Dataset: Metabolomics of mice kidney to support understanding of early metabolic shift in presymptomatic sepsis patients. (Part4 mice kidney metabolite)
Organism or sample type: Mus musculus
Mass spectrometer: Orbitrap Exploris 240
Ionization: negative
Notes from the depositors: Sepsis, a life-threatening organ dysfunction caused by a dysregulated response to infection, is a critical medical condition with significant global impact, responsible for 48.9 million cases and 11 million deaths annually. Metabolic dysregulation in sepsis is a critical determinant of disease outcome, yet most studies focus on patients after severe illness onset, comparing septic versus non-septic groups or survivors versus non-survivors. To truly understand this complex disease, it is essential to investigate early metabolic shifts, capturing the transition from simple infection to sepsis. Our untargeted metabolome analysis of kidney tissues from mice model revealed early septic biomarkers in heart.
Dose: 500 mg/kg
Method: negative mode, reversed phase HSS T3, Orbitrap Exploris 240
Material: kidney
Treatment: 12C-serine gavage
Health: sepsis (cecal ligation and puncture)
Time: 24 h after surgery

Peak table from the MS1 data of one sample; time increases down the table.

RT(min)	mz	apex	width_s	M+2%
2.52	285.853	5.9e4	30	-
2.53	189.871	1.6e5	29	-
2.53	143.884	1.1e5	28	-
2.53	230.843	6.9e4	28	-
2.55	148.879	1.1e5	42	-
2.55	283.856	9.8e4	29	-
2.55	210.879	8.4e4	29	-
2.56	238.875	1.6e5	29	-
2.58	116.929	2.9e5	7	-
2.58	275.919	1.1e5	20	-
2.60	102.949	2.9e5	7	-
2.60	265.890	1.1e5	29	-
2.63	298.906	2.7e5	4	-
2.63	218.939	2.5e5	4	-
2.63	228.968	2.3e5	5	-
2.63	292.871	1.7e5	4	-
2.63	300.903	1.6e5	4	18
2.63	345.966	1.5e5	4	-
2.63	309.989	1.3e5	4	-
2.63	227.960	1.2e5	4	-
2.63	210.958	1.1e5	4	-
2.63	208.910	1.1e5	4	-
2.63	256.894	1.0e5	4	-
2.63	234.934	1.0e5	4	-
2.63	262.015	9.3e4	4	-
2.63	275.906	8.1e4	4	-
2.63	244.963	8.1e4	5	-
2.63	220.936	8.0e4	5	-
2.63	290.010	7.6e4	4	-
2.63	256.963	7.6e4	4	-
2.63	381.943	7.3e4	3	-
2.63	250.905	6.5e4	4	-
2.63	244.004	5.6e4	4	-
2.63	260.934	5.5e4	4	-
2.63	347.963	5.4e4	3	-
2.65	255.822	9.1e4	36	-
2.65	217.931	8.2e4	4	-
2.65	210.907	7.4e4	4	-
2.65	302.136	7.0e4	4	-
2.65	311.883	5.4e4	4	-
2.65	367.927	5.1e4	4	-
2.65	330.917	5.0e4	4	-
2.66	243.062	1.5e5	4	-
2.69	293.885	1.3e5	29	-
2.73	303.913	9.7e4	21	-
2.74	242.887	6.8e4	28	-
2.77	252.916	7.8e4	21	-
2.79	102.949	2.5e5	10	-
2.79	267.146	1.4e5	4	-
2.79	156.030	1.4e5	4	-
2.85	310.932	2.7e5	5	32
2.85	291.920	2.6e5	5	-
2.85	365.942	1.7e5	5	25
2.85	323.903	1.6e5	5	82
2.85	375.971	7.1e4	5	-
2.85	253.965	6.8e4	5	-
2.87	285.931	1.8e5	5	-
2.87	295.959	7.1e4	5	-
2.87	320.961	6.8e4	5	-
2.87	305.988	5.2e4	5	-
2.88	101.934	1.1e5	3	-
2.88	115.921	9.1e4	6	-
2.91	102.949	2.1e5	5	-
2.91	145.941	4.9e4	24	-
2.95	102.934	7.5e4	11	-
3.01	210.044	6.0e4	5	-
3.03	102.934	8.7e4	23	-
3.08	102.949	2.6e5	6	-
3.08	322.002	1.1e5	4	35
3.08	220.909	7.6e4	19	-
3.08	249.007	5.5e4	4	-
3.09	311.974	1.5e5	4	-
3.09	332.031	1.3e5	4	-
3.09	313.971	6.9e4	5	-
3.11	116.929	3.3e5	15	-
3.11	130.936	5.6e4	35	-
3.12	123.902	1.9e5	16	-
3.12	275.919	1.3e5	17	-
3.17	116.035	2.0e5	2	-
3.17	257.819	9.1e4	11	-
3.18	317.937	1.6e5	4	59
3.18	322.900	1.1e5	4	31
3.19	284.926	3.2e5	4	64
3.19	132.868	2.1e5	5	-
3.19	134.865	1.5e5	5	-
3.19	320.903	1.0e5	4	-
3.19	246.954	9.1e4	4	-
3.19	204.960	8.8e4	4	-
3.19	157.872	7.2e4	4	-
3.19	136.863	7.0e4	4	-
3.19	214.989	6.3e4	4	-
3.19	230.025	5.8e4	5	-
3.19	213.981	5.3e4	5	-
3.19	374.042	4.9e4	4	-
3.22	102.949	2.5e5	7	-
3.24	157.863	5.4e4	57	-
3.33	123.902	1.7e5	15	-
3.34	102.949	2.6e5	6	-
3.36	144.923	2.1e5	37	-
3.36	173.926	2.0e5	78	-
